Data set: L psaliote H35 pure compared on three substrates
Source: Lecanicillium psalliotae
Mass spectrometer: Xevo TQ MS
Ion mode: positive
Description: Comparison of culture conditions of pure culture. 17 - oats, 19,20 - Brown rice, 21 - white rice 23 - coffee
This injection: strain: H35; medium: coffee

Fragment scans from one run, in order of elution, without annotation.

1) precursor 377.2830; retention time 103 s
#MZ|Relative intensity
153.1601|18
189.9723|32
191.9999|18
222.9936|19
223.0121|18
233.9665|22
236.0097|28
250.0268|17
252.0076|18
252.1902|25
265.0078|21
265.1984|23
276.0355|17
277.9887|24
280.9988|19
285.0817|30
289.9817|27
290.9890|25
291.0443|35
292.0092|18
296.9127|18
298.9835|20
302.3574|20
320.9237|23
333.1442|31
335.0138|27
335.0360|62
335.1621|100
336.0216|52
336.1686|53
337.1723|38
337.9809|22
338.1602|21
339.0172|26
359.0604|23
361.0750|25

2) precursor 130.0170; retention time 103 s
#MZ|Relative intensity
77.0391|43
79.0377|53
104.0528|100
105.0505|42
105.0585|48
106.0683|83

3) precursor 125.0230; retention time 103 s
#MZ|Relative intensity
77.0398|8
80.0512|81
82.0664|17
96.0648|27
97.0864|13
106.0699|37
108.0422|100
109.0488|67
110.0235|16

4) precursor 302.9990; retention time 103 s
#MZ|Relative intensity
102.0860|56
163.0392|47
163.0813|64
173.0448|41
177.9789|37
179.9839|35
196.0222|43
197.9681|38
219.9747|46
220.9521|37
221.0406|44
221.9868|44
222.9679|100
223.0035|58
245.0439|66
246.0811|51
246.9914|37
247.9470|38
261.0119|37
261.0774|39
261.9768|72
263.0478|53
263.9875|35
265.0311|36
266.0008|40
269.9219|40
271.0210|55
274.1199|58
286.1066|84
287.0025|43
287.1292|49
288.0859|66
288.1003|39
302.9948|36

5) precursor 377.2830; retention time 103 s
#MZ|Relative intensity
95.0125|24
180.0352|18
180.9814|16
202.9619|14
224.1076|15
230.9909|17
233.9608|20
239.0218|16
241.0252|16
247.9849|20
251.0635|16
252.0123|27
252.1839|25
264.0067|16
265.1932|19
265.9967|23
289.9801|20
291.0419|36
294.0206|17
294.0340|28
295.0014|20
296.9013|28
299.0038|16
305.0600|17
320.0071|18
325.9567|14
333.1456|21
335.0015|15
335.0161|16
335.0357|23
335.1672|100
337.1792|45
338.0091|27
339.0155|31
359.0678|35
361.0110|16

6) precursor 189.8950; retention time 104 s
#MZ|Relative intensity
86.0612|18
107.9564|25
108.0450|22
110.9558|15
118.0684|33
119.0582|14
123.0198|18
127.0232|16
135.9631|37
136.0737|14
138.0875|16
146.0602|100
146.0948|58
148.0439|27
148.0711|30
148.0803|24
149.0316|17
149.0870|17
149.9767|23
150.0712|17
150.9702|17
151.9881|18
161.0336|24
162.0934|94
164.0671|22
172.0375|20
172.0581|15
172.0726|24
173.0742|21
174.0588|30
174.0940|43
176.0414|17

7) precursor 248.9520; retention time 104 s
#MZ|Relative intensity
108.0446|51
122.9519|100
133.0600|17
134.0578|16
134.9787|18
136.0391|20
137.9796|17
140.9635|68
162.0913|15
163.9811|100
164.0016|33
165.0009|34
165.9606|22
166.9820|57
167.9731|17
174.0934|16
177.0917|16
190.0848|24
192.9823|20
202.0754|20
202.0965|18
204.0651|17
204.0993|65
206.1153|21
207.0006|22
208.0032|28
209.0017|25
211.9954|17
230.0798|77
231.0724|19
232.0966|26
233.1115|17
234.0772|44
234.1138|23

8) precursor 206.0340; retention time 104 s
#MZ|Relative intensity
84.9548|12
122.0250|12
126.9452|30
139.0386|30
146.0641|27
148.0799|13
148.9711|24
150.9756|13
160.0753|24
161.0731|34
162.0349|12
162.0566|32
162.0918|51
163.0903|21
164.0701|86
165.0725|14
166.0878|12
166.9837|21
167.9761|25
176.0694|12
178.0668|12
178.0869|56
178.1068|12
180.0660|18
187.0859|14
188.0704|100
189.0589|15
189.0747|16
190.0441|20
190.0874|75
191.0349|17
191.0828|22
192.0642|14
192.0999|23

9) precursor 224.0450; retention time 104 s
#MZ|Relative intensity
97.9688|100
108.0460|19
109.0465|15
113.9641|19
126.0583|9
136.0750|9
140.9625|51
141.9584|52
142.0013|9
142.9069|16
152.0563|14
152.0718|9
158.9725|34
163.9959|23
164.0699|38
166.0853|14
178.0887|14
181.0678|8
181.9893|41
182.0806|11
183.0233|12
183.9327|26
184.9787|9
190.0573|9
192.0652|9
194.0846|14
205.0693|12
206.0796|34
206.0944|31
206.1161|13
207.0270|51
207.0856|16
207.1212|8
208.0341|9
208.0632|26
208.0911|15

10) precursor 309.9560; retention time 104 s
#MZ|Relative intensity
136.0618|100
159.0974|17
162.0606|21
171.9784|24
180.0897|86
180.9716|13
182.9885|23
194.9801|13
223.0029|14
223.0184|15
224.9822|24
225.0300|55
225.0735|13
226.9789|33
227.0471|13
230.0724|15
231.0013|14
239.9698|13
249.9961|28
250.0299|19
251.0808|15
253.0257|14
267.9896|14
268.0183|14
268.9828|18
269.0113|31
269.0276|14
269.9830|33
271.0435|14
273.0080|35
291.0497|14
291.0763|12
292.0495|22
292.1131|19
294.0950|13
295.0418|28

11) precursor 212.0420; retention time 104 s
#MZ|Relative intensity
87.0446|13
96.9601|36
108.0672|13
111.0039|36
123.0662|19
126.0549|100
128.9498|23
129.0165|14
131.9264|47
131.9353|24
133.9283|21
134.0593|48
138.0503|38
141.0603|16
148.0726|33
151.0926|19
152.0697|33
154.9911|14
162.0570|12
164.0757|16
165.0641|12
166.0807|23
170.0809|34
172.0098|25
172.9991|38
173.0724|13
176.1163|12
185.0649|12
185.1025|40
187.0941|14
194.0838|44
194.1129|20
194.1500|11
195.0705|15
196.0173|33
206.0609|11

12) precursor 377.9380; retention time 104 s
#MZ|Relative intensity
183.1185|53
184.0087|34
206.9979|36
224.0096|38
224.0584|38
225.0683|56
233.9626|69
236.9942|52
248.0121|42
251.1792|41
252.1828|37
252.9192|39
265.1994|87
267.0255|44
267.0476|53
276.0414|51
291.0468|57
292.9734|38
293.0370|44
293.0713|34
296.9017|80
297.1424|35
320.9314|54
335.1683|37
336.0172|41
336.1718|56
337.1855|84
339.0292|100
340.0120|34
359.0253|39
359.0762|51
361.2914|38
362.0550|35
362.1260|52
362.2954|49
363.0768|43

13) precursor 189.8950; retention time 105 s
#MZ|Relative intensity
107.9647|24
109.9506|40
113.9466|51
122.0667|24
133.0561|29
134.0562|44
134.0657|36
135.9606|35
136.0746|68
146.0607|100
146.0976|28
147.0677|68
148.0796|91
148.0924|27
149.9701|38
150.0538|61
159.0696|22
162.0533|40
162.0890|71
163.0854|25
164.0707|52
166.0139|26
171.0228|20
171.0543|21
171.0702|35
172.0452|26
172.0694|28
172.0801|42
173.0607|24
173.0733|26
174.0585|66
174.0847|27
175.0514|21
175.0885|30

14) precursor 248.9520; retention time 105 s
#MZ|Relative intensity
108.0436|22
111.0485|17
122.9539|100
134.0633|17
140.9586|27
148.0757|17
150.0945|16
162.0518|18
162.9870|25
163.9805|77
163.9993|26
164.9787|18
166.9735|26
167.9852|24
174.0542|17
189.0525|15
190.0809|19
202.0907|26
204.1056|54
205.0611|22
205.1017|20
206.0794|14
206.1240|14
206.9741|29
207.0134|15
207.0303|17
207.9717|24
208.0051|17
208.9955|19
216.0605|15
220.0952|19
230.0814|76
231.0800|17
232.0972|63
232.1311|15
234.0768|26

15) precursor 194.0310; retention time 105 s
#MZ|Relative intensity
72.9363|14
113.9394|6
113.9640|33
114.9505|9
122.0238|14
125.0544|6
132.0423|7
134.0601|16
135.0480|5
138.0668|28
148.0765|24
149.0806|6
150.0538|100
150.0863|8
150.0955|9
151.0589|15
152.0727|16
153.0721|9
154.0052|6
154.9674|5
155.9782|16
162.0546|5
165.0678|9
169.0734|7
175.0576|6
176.0336|6
176.0695|24
176.0825|8
176.1073|14
177.0663|6
178.0511|32
178.0748|12
178.0879|25
178.0983|6
179.0263|8
180.0599|6

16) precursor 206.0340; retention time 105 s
#MZ|Relative intensity
108.0429|14
124.9922|13
126.0246|13
126.9490|28
134.0509|22
134.0610|17
146.0863|15
147.0943|22
150.0587|13
159.0494|13
160.0767|45
161.0828|13
162.0534|30
162.0904|100
163.0398|14
164.0714|54
165.0070|18
165.0591|13
166.9834|35
167.9759|16
176.0721|29
178.0830|21
178.0986|22
181.0936|17
187.0836|16
188.0692|80
189.0754|21
189.9741|20
190.0605|14
190.0863|98
190.1222|16
191.0327|16
191.0736|15
191.0843|37
192.0537|14
192.0684|15

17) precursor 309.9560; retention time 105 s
#MZ|Relative intensity
136.0590|32
146.0318|19
154.9742|36
168.0875|19
180.0747|26
180.0878|100
183.0086|24
205.0074|35
206.0142|31
224.0288|25
224.9735|24
225.0116|39
225.0322|52
226.0187|22
227.0016|30
228.9731|22
247.1061|23
247.9841|23
247.9943|33
249.9977|60
250.0349|41
253.0276|43
267.9878|23
268.0060|25
268.9990|24
269.0256|47
270.0713|24
270.9607|24
271.0078|23
272.0485|26
273.0111|42
274.0114|21
279.0612|23
291.0724|30
293.0685|28
295.0479|51

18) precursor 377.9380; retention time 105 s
#MZ|Relative intensity
176.9639|27
180.9820|42
183.9913|28
189.9726|53
205.0138|32
215.0585|24
223.0523|46
233.9604|24
235.0256|34
237.0266|27
248.9979|35
253.1953|26
263.0255|28
281.0757|23
291.0007|31
292.0027|24
293.2288|48
295.0278|39
297.0324|34
298.9926|63
305.0507|25
311.3753|27
319.0342|25
320.9333|28
333.0291|25
334.1638|36
336.0090|29
336.1613|27
337.0314|32
337.1844|60
338.0478|31
340.0156|27
340.0394|42
345.0701|30
363.0732|100
376.3245|25

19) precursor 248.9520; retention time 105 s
#MZ|Relative intensity
108.0467|41
122.9527|100
136.0388|25
140.9677|25
148.0736|15
159.0879|15
162.9825|25
163.9794|58
164.0001|24
165.0523|10
165.9766|16
166.9816|29
167.9778|14
169.9743|14
187.0704|11
190.0496|19
190.0835|12
191.0455|13
191.0686|19
202.0856|20
204.0681|11
204.1039|32
206.0838|20
206.9966|13
207.0208|16
207.9661|28
208.0035|28
208.0228|17
210.9901|11
211.0047|13
230.0806|46
231.0818|31
232.0572|12
232.0995|31
234.0790|12
234.1146|12

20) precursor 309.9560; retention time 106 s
#MZ|Relative intensity
136.0619|61
161.9768|19
162.0788|10
168.9917|10
179.9872|9
180.0893|100
181.0942|9
188.0696|9
196.1062|13
201.0408|14
205.0058|10
206.0076|11
211.0120|13
222.9953|9
226.9502|10
227.0025|12
229.0295|10
239.0224|24
241.0200|10
249.0187|14
264.0284|11
267.0950|10
267.9622|22
267.9772|19
269.0202|15
269.0847|10
269.9956|12
271.0797|11
272.0120|12
291.0714|17
292.1167|18
293.0238|10
293.0991|10
293.1214|11
295.0346|21
298.0323|11

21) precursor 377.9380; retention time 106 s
#MZ|Relative intensity
136.9622|39
180.9888|66
193.9781|59
198.9920|39
207.0034|71
221.0202|99
222.9698|70
237.1547|58
239.0207|47
246.0058|47
252.8878|47
253.1978|41
277.9449|41
279.9640|40
292.0177|48
296.8991|100
297.0242|45
297.9993|43
298.0383|87
320.9375|53
322.9333|39
333.0365|42
335.1672|85
336.0222|45
336.1656|47
337.0059|45
337.1707|42
337.1829|67
338.0087|59
339.0230|49
339.1793|39
340.0166|46
360.1101|73
361.0326|45
362.1157|51
363.0847|38

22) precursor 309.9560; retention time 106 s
#MZ|Relative intensity
136.0609|89
162.0824|19
176.0745|11
180.0863|100
182.9339|11
182.9731|13
189.0562|9
199.9804|12
202.0113|9
207.0080|16
207.9837|10
223.0353|9
224.0536|13
224.9749|10
225.0217|10
226.9973|21
230.9863|15
231.9721|10
248.9987|19
250.0290|11
250.9815|8
252.0875|11
253.0191|12
268.0055|19
268.0230|27
268.1042|12
269.0158|25
269.0908|11
269.9586|9
269.9867|10
270.0179|22
271.0068|10
273.0015|9
277.1199|11
292.0732|26
292.1212|11

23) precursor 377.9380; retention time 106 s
#MZ|Relative intensity
175.0776|35
177.9693|35
180.9875|61
192.0170|55
206.0111|45
211.9364|45
221.0196|55
222.0167|44
223.8940|56
224.0099|35
225.9918|36
248.9984|41
254.1402|39
265.1988|65
268.0080|56
272.9691|38
276.9402|35
282.0084|44
294.0159|52
296.9003|89
297.0153|49
301.0759|36
320.9302|42
333.0301|100
334.1301|40
335.1114|48
335.1693|66
336.0194|52
336.1514|36
336.1683|59
337.0281|46
337.1806|48
338.0124|34
338.9490|35
339.0066|46
361.0753|49

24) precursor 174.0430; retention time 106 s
#MZ|Relative intensity
130.0655|37
131.0744|37
133.0777|51
135.9595|79
136.0753|56
146.0592|81
146.0962|73
148.0743|55
150.0899|89
157.0744|100
160.0752|34

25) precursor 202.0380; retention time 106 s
#MZ|Relative intensity
109.9744|28
120.9726|26
122.9520|37
122.9643|35
122.9779|25
149.0791|34
156.0743|22
159.0503|45
159.0673|21
159.0840|29
160.0432|27
160.0771|100
160.0936|35
161.0536|25
161.9717|39
161.9822|27
162.0018|48
162.0587|33
162.9794|27
163.9835|35
173.0645|27
173.0808|25
174.0763|24
176.0724|32
177.1033|25
185.0748|56
187.0377|60
187.0627|43
187.0912|87
188.0701|57
188.1162|25

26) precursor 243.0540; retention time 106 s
#MZ|Relative intensity
95.0324|13
105.0535|16
121.9406|13
136.0616|100
139.0001|13
139.0589|32
139.9590|16
144.1008|85
155.0018|14
161.9716|15
161.9809|45
162.0613|14
163.9534|22
165.0743|46
174.0142|14
180.0430|17
182.9863|19
183.0832|47
188.0694|18
199.0803|15
200.0696|33
202.0856|17
203.0681|13
203.0948|14
204.0029|18
204.0652|28
204.9987|22
205.9833|17
224.1030|18
225.0957|40
227.0744|40
228.1168|15
230.0857|17

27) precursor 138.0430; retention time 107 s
#MZ|Relative intensity
55.9340|3
80.9460|14
95.0629|4
96.9614|100
97.9611|6
97.9707|6
98.9607|43
110.0611|5
111.0490|8
114.9695|3
120.0436|3
122.0612|6
123.0386|8
123.0667|16
128.9500|10
128.9585|6

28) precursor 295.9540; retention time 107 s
#MZ|Relative intensity
140.9544|10
167.9496|25
167.9876|10
168.9519|16
168.9960|10
190.0905|10
208.9982|18
211.0171|33
212.9883|21
213.8854|9
214.9929|9
215.9803|12
216.9588|100
226.9521|11
233.0686|9
234.0339|11
234.9696|26
237.0164|13
239.0123|15
253.0581|17
253.9922|14
254.0151|27
254.1020|17
255.0047|18
255.9888|18
256.0148|19
256.9939|16
257.0328|9
257.9860|76
258.0093|11
258.9874|21
277.0270|14
278.1024|34
279.0467|11
279.0929|20
281.0479|15

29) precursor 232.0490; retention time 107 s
#MZ|Relative intensity
135.9622|20
161.9745|5
176.0747|3
188.0680|4
189.9720|100
190.0885|7
190.9727|11
190.9910|4
191.9727|4
191.9865|3
215.0817|5
216.1032|5
218.0791|7

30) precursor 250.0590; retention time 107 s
#MZ|Relative intensity
94.9562|34
109.0501|25
112.9675|22
120.0840|23
122.9539|94
128.9617|41
134.0603|22
140.9646|19
142.1337|19
144.0732|20
163.9818|91
164.0005|32
166.9809|66
167.0119|19
167.9509|34
188.0753|29
190.0516|35
190.0928|24
194.9897|20
204.0866|20
204.1019|96
206.0808|63
207.0872|23
207.9695|26
209.0163|29
210.1108|18
210.9871|22
216.0660|19
231.0793|36
232.1016|100
233.0915|22
234.0763|68
234.1137|40
235.0127|23
235.1165|23
236.0942|63

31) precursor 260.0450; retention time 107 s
#MZ|Relative intensity
137.9646|6
169.0751|6
173.9682|6
175.0871|6
176.9620|12
177.9787|13
178.9802|10
179.0304|22
179.9748|100
180.9573|11
180.9769|13
181.9711|6
197.0376|6
197.9864|23
201.1021|6
212.9892|6
215.0742|6
218.0001|6
219.1080|11
219.9651|7
219.9960|8
220.0540|6
220.9998|40
221.0298|6
221.9821|15
222.0132|14
223.0150|28
223.0293|9
242.0756|11
243.0640|5
243.0778|6
244.0573|5
244.0887|6
245.0955|7
246.0599|8
246.1199|9

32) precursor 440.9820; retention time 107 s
#MZ|Relative intensity
161.9728|44
182.9617|73
183.9905|45
193.9705|58
194.9795|57
213.9956|45
216.9729|72
225.0370|46
229.9877|91
230.9938|53
241.0106|47
263.9791|66
265.0061|44
267.0049|52
267.9664|70
284.0267|79
314.9491|76
318.9227|64
333.0216|47
347.0748|64
353.0580|70
361.9745|55
362.0017|60
362.9079|66
367.4199|70
381.9968|91
383.0172|70
398.0552|57
400.0052|91
401.0557|47
402.0320|78
403.0389|100
408.0162|53
410.0237|52
425.1413|45
426.1068|62

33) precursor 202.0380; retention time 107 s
#MZ|Relative intensity
97.9648|20
104.0505|30
119.0769|34
122.9484|26
122.9568|34
134.0558|40
145.0275|31
145.0709|29
146.0623|75
147.0605|20
148.0755|48
157.0728|50
158.0583|32
159.9991|31
160.0747|86
160.1141|23
161.9765|34
162.0020|69
162.0555|50
173.0611|26
173.0726|34
174.0785|28
174.0898|63
175.0423|21
176.0695|100
176.1052|28
177.1086|51
183.0786|32
184.0801|95
185.0763|35
186.0557|35
186.0939|73
187.0545|30
188.0353|42
188.0693|65

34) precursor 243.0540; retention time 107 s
#MZ|Relative intensity
108.0472|27
123.0538|15
136.0636|17
139.0499|20
139.0598|27
139.9516|19
144.0991|26
144.1071|16
158.0216|19
161.9756|18
162.9769|18
163.9587|16
163.9979|18
165.0728|33
183.0853|100
189.1010|22
197.0574|16
199.0781|17
201.0625|17
201.1045|23
203.9723|16
204.0628|18
204.9741|15
211.0813|18
224.0930|27
225.0245|23
225.0874|40
225.1085|28
225.1286|14
226.0916|15
227.0707|44
228.1047|27
228.1309|15

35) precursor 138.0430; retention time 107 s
#MZ|Relative intensity
55.9345|9
67.0556|5
69.0465|7
70.9552|5
80.9457|6
85.0107|4
96.9616|100
97.0475|5
97.9590|5
98.9627|50
100.9587|10
110.0543|3
110.0662|4
114.0466|3
114.9661|17
114.9783|4
119.0352|4
120.0589|10
122.0621|18
123.0703|14
128.9513|32

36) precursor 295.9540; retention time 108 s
#MZ|Relative intensity
140.9653|10
167.9521|9
168.9557|9
168.9960|16
170.9716|12
186.9943|6
208.1045|10
210.0188|19
211.0108|20
212.9804|16
214.9737|10
215.0041|7
216.9596|100
216.9839|21
233.0340|10
233.1369|7
234.9667|24
236.0955|16
252.0819|8
253.0576|7
253.9869|15
253.9985|15
254.0147|35
254.1034|13
255.0018|17
255.9954|8
256.2693|7
256.9911|9
257.9847|70
258.0117|7
258.9910|28
270.1031|9
278.0988|11
280.0586|17
281.0475|9
281.0952|6

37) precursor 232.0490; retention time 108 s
#MZ|Relative intensity
122.0595|5
128.0505|4
133.0818|4
134.0581|6
135.9598|27
136.9621|4
148.9700|5
150.9811|4
153.9699|4
160.0794|4
161.9783|7
165.0616|4
172.0743|4
174.0948|4
175.0625|5
187.0827|6
188.0694|8
189.9720|100
190.0498|5
190.0877|29
190.9731|11
191.9916|4
192.0970|4
193.0091|10
193.9315|4
193.9903|4
195.0079|4
197.0759|5
214.0689|7
214.0855|4
215.0799|31
216.0647|8
216.0846|7
216.1036|7
217.0959|4
218.0815|12

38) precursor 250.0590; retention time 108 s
#MZ|Relative intensity
108.0462|40
122.9530|84
162.0891|33
162.9866|22
163.0807|32
163.9776|42
164.0041|48
165.9928|22
166.9787|40
167.9503|37
188.0719|22
189.0583|26
190.0857|29
190.9828|34
191.0313|21
191.0850|28
192.1079|28
203.0885|38
204.1006|86
205.1026|25
206.0841|100
207.9675|25
208.0208|52
208.0994|36
208.9989|30
211.0437|22
211.9989|23
231.0766|25
232.0709|31
232.0960|67
232.1189|20
233.1019|52
234.0739|42
234.1147|27
235.0141|22
236.0883|60

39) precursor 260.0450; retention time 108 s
#MZ|Relative intensity
176.9663|8
177.9817|11
178.9760|10
179.0311|9
179.9735|100
180.9545|24
180.9972|4
181.9731|7
190.0850|4
197.0334|4
197.9787|13
197.9900|15
200.0723|4
215.1107|5
216.1028|8
217.0716|5
218.0776|7
219.0122|4
219.1066|19
219.9946|6
220.0087|5
220.9986|74
221.9901|16
222.0080|9
223.0022|6
223.0170|9
231.0832|4
232.0979|5
234.1157|5
235.1260|4
242.0803|34
242.1241|7
243.0435|4
244.0523|6
244.0852|5
244.1009|11

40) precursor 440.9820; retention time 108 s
#MZ|Relative intensity
170.9682|43
179.9837|41
200.9826|37
210.0007|31
221.9635|41
222.9727|75
229.0088|40
229.9857|40
235.9677|35
238.8682|33
247.0328|62
249.0156|34
251.0039|36
252.0154|32
257.0273|35
266.0124|37
267.9666|93
285.0240|61
297.9773|64
314.9893|33
350.9974|35
361.0334|32
363.0741|48
375.0058|38
378.0698|32
381.0255|50
381.9915|58
382.0206|62
383.0074|100
396.0454|33
399.0311|34
400.9749|34
401.0666|32
401.9042|32
425.0226|81
425.0607|49
